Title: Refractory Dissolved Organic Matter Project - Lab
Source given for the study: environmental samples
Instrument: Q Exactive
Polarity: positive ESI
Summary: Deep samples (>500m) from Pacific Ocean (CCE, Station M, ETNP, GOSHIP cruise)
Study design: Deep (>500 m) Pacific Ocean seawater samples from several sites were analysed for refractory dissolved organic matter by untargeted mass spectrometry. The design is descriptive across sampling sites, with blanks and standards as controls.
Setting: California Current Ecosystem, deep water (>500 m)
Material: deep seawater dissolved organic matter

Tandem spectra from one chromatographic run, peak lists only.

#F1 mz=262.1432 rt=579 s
major (> 30 %): 262.1427
moderate (5–30 %): 261.0690 / 262.0738

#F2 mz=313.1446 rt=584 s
major (> 30 %): 91.0536 / 149.0227

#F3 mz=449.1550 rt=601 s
major (> 30 %): 403.1213 / 421.1325 / 426.1377
moderate (5–30 %): 133.0641 / 383.0964 / 444.1486 / 449.1576
minor (≤ 5 %): 408.1250

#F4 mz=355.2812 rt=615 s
major (> 30 %): 355.2801
moderate (5–30 %): 355.2446

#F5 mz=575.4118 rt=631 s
major (> 30 %): 575.4096
moderate (5–30 %): 574.3979
minor (≤ 5 %): 575.3292

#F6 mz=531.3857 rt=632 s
major (> 30 %): 531.3843
moderate (5–30 %): 530.3727

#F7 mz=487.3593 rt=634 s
major (> 30 %): 487.3583
moderate (5–30 %): 486.3470
minor (≤ 5 %): 486.4052

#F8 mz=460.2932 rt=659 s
major (> 30 %): 278.2100
moderate (5–30 %): 133.0855 / 133.8740 / 227.2070 / 278.0563 / 364.2716 / 381.2121 / 413.1492 / 413.2350 / 428.2598

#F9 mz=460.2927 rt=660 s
major (> 30 %): 278.2106
moderate (5–30 %): 135.1467 / 260.1518 / 294.9762 / 408.1507 / 451.0531
minor (≤ 5 %): 60.0517 / 73.0260

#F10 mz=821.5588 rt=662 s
major (> 30 %): 411.3045 / 742.6025
moderate (5–30 %): 125.8816 / 258.2321 / 383.6577 / 383.7047 / 385.2895 / 412.3131 / 428.7047 / 741.6056

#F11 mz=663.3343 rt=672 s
major (> 30 %): 663.3328
moderate (5–30 %): 495.2635 / 551.3273
minor (≤ 5 %): 439.2007 / 543.3851 / 544.3923 / 607.3934

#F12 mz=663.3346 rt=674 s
major (> 30 %): 663.3330
moderate (5–30 %): 495.2635 / 551.3265
minor (≤ 5 %): 439.2007 / 543.3823

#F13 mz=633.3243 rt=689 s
major (> 30 %): 633.3232
minor (≤ 5 %): 513.3743 / 514.3774 / 553.3647

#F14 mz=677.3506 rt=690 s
major (> 30 %): 677.3496
minor (≤ 5 %): 557.4007 / 558.4044

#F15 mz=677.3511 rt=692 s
major (> 30 %): 677.3499
minor (≤ 5 %): 557.4011 / 558.4033

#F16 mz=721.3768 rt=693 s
major (> 30 %): 721.3761
moderate (5–30 %): 371.1618 / 372.1652 / 373.1604
minor (≤ 5 %): 374.1618 / 389.1735 / 601.4266 / 602.4292

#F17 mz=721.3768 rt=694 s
major (> 30 %): 371.1617 / 372.1649 / 721.3755
moderate (5–30 %): 373.1605
minor (≤ 5 %): 374.1619 / 601.4268

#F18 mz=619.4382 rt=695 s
major (> 30 %): 619.4369
minor (≤ 5 %): 489.3578 / 499.3580

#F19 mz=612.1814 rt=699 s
major (> 30 %): 91.0568 / 239.0941 / 299.0607 / 301.0582 / 355.0685 / 356.0693 / 357.0666
moderate (5–30 %): 167.0548 / 241.0910 / 285.0082

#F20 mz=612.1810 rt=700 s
major (> 30 %): 91.0568 / 239.0940 / 299.0606 / 301.0580 / 355.0686 / 356.0693 / 357.0665
moderate (5–30 %): 167.0547 / 241.0910 / 285.0081

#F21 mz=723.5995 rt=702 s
major (> 30 %): 723.5981
moderate (5–30 %): 117.0897 / 372.1638
minor (≤ 5 %): 95.9163 / 161.0069 / 171.1937 / 204.9490 / 390.8264 / 508.4031 / 628.9710

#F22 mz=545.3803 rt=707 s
major (> 30 %): 371.1624
moderate (5–30 %): 85.9936 / 135.0031 / 154.8048 / 225.0943 / 394.8686 / 415.1231 / 436.0694 / 455.2126 / 489.3157

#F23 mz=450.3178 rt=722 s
major (> 30 %): 360.3224 / 450.3176
moderate (5–30 %): 358.3068 / 404.3115

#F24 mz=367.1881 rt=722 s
major (> 30 %): 142.9380 / 367.1873
moderate (5–30 %): 160.9487
minor (≤ 5 %): 199.1299

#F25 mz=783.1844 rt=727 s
major (> 30 %): 783.1830
minor (≤ 5 %): 95.0406 / 170.1245 / 211.9752 / 354.6736 / 469.8917 / 481.4907 / 573.6163 / 652.8203 / 781.1953

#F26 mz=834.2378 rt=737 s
major (> 30 %): 91.0570 / 167.0551 / 239.0944 / 299.0608 / 300.0613 / 301.0585 / 355.0687 / 356.0697 / 357.0669 / 359.0276

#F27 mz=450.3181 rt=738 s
major (> 30 %): 360.3228 / 450.3185
moderate (5–30 %): 358.3078 / 404.3116

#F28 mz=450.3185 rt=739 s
major (> 30 %): 360.3226 / 450.3179
moderate (5–30 %): 358.3070 / 404.3117

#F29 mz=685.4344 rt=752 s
major (> 30 %): 685.4336
minor (≤ 5 %): 670.4061

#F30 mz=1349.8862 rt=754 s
major (> 30 %): 685.4325 / 686.4357 / 687.4382
